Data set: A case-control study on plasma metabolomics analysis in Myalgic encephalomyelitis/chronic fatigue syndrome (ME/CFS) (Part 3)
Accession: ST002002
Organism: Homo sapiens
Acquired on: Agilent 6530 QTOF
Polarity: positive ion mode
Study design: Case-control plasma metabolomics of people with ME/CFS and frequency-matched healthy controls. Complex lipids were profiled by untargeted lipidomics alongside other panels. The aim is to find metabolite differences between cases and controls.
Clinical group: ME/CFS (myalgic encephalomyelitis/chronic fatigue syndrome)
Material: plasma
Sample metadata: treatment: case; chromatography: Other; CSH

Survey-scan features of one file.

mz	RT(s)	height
228.108	625	4.6e3
219.209	625	3.4e3
165.115	625	3.1e3
239.148	625	2.4e3
847.450	625	5.5e3
845.448	625	4.9e3
386.377	625	4.4e3
1380.121	625	2.3e3
801.695	625	2.3e3
663.454	626	8.6e3
864.794	626	4.7e3
690.616	626	2.2e3
242.120	626	6.8e3
243.209	626	4.1e3
258.098	626	3.8e3
911.683	627	8.2e3
664.460	627	6.2e3
153.137	627	5.1e3
651.597	627	4.4e3
205.187	627	4.3e3
313.287	627	4.2e3
270.021	627	3.9e3
178.122	627	3.3e3
161.131	627	3.2e3
870.709	627	3.2e3
261.148	627	2.9e3
303.305	627	2.8e3
188.055	628	6.1e3
230.138	628	4.3e3
246.241	628	3.1e3
826.761	628	3.0e3
869.693	628	6.5e3
1684.461	628	5.6e3
1053.616	628	3.5e3
865.801	628	3.2e3
302.149	628	2.4e3
924.011	628	2.3e3
300.147	629	7.9e3
912.798	629	7.3e3
869.705	629	6.7e3
